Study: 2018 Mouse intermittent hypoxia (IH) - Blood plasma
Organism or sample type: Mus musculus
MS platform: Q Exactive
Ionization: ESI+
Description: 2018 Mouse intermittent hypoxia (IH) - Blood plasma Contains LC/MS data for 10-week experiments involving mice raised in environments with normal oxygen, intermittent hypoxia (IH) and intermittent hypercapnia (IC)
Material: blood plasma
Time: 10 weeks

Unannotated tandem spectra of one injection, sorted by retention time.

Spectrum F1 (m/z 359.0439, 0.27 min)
mass/charge  RA
=========================
62.982       9
132.004      9
134.019      4
138.053      5
146.019      4
160.035      3
175.046      1
178.009      2
189.062      2
199.991      18
204.025      13
226.006      3
243.033      2
255.033      8
257.048      8
269.048      52
270.052      5
271.064      2
283.028      1
287.059      14
288.063      1
301.038      11
302.042      1
313.038      1
315.054      4
341.034      1
359.044      100

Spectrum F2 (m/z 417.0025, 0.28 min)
mass/charge  RA
=========================
62.982       5
199.991      31
204.025      2
255.033      11
269.048      5
323.020      6
337.036      6
353.031      2
359.044      9
381.026      100
382.029      12

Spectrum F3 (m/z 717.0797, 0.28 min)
mass/charge  RA
=========================
80.948       47
82.945       11
96.922       48
132.004      15
134.019      10
135.003      56
146.019      14
160.035      11
175.046      11
191.041      16
199.991      84
203.053      25
203.077      30
204.025      26
255.033      24
269.049      55
287.060      17
301.039      10
315.054      12
315.080      64
323.019      10
337.038      19
337.062      34
359.044      100
360.048      11
381.026      94
403.008      71
717.081      11

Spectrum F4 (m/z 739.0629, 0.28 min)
mass/charge  RA
=========================
62.982       4
80.948       100
82.945       31
90.977       7
96.922       10
104.993      3
112.896      2
132.004      4
135.003      40
150.977      2
191.041      9
199.991      58
200.995      2
203.053      27
204.025      7
216.923      4
255.033      16
269.049      20
315.052      2
315.081      3
323.021      3
337.036      17
337.060      6
359.044      27
381.027      40
403.008      36
723.538      2

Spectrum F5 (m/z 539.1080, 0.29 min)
mass/charge  RA
=========================
80.948       9
82.945       6
90.977       5
135.003      6
150.977      2
164.930      2
199.991      7
204.025      4
216.923      5
218.920      3
244.871      3
255.034      2
257.049      3
269.049      15
287.059      7
301.039      4
315.054      2
359.044      100
360.048      13
381.026      3
403.008      23
470.995      3

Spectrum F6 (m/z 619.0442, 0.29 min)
mass/charge  RA
=========================
80.948       13
82.945       4
90.977       3
96.922       4
135.003      16
164.930      4
191.041      2
203.053      3
381.029      6
403.008      100
404.011      9
438.986      4
460.966      4

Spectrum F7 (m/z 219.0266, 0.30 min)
mass/charge  RA
=========================
62.982       3
80.948       3
82.945       100
87.977       3
90.977       31
159.051      13
162.050      4
177.061      20
203.053      3

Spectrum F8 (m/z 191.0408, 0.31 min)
mass/charge  RA
=========================
62.982       6
80.948       2
119.018      1
128.020      2
128.023      2
134.019      1
135.003      10
137.029      1
147.053      1
173.030      21
174.014      1
174.033      1
191.041      100

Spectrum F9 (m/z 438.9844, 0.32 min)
mass/charge  RA
=========================
62.982       5
135.003      11
154.969      3
191.041      6
199.991      5
255.033      2
381.027      11
403.008      100
404.011      12

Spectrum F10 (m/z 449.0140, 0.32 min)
mass/charge  RA
=========================
62.982       5
80.948       2
135.003      22
191.041      2
226.045      2
381.013      4
403.008      100
404.011      13

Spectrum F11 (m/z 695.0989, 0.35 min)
mass/charge  RA
=========================
62.982       5
80.948       14
90.977       6
132.004      7
135.003      100
136.007      8
138.053      8
149.019      16
176.066      25
191.041      13
199.991      10
203.053      20
203.077      8
204.025      16
269.048      33
279.057      6
287.059      10
301.039      7
315.053      6
315.080      35
337.062      73
338.065      8
359.044      100
360.047      11
396.990      6
403.008      58
404.011      7
515.023      8

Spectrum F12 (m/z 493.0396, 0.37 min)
mass/charge  RA
=========================
62.982       5
80.948       2
135.003      18
149.019      3
176.066      3
375.009      33
376.012      4
381.013      9
382.015      3
396.991      3
403.008      100
404.011      13
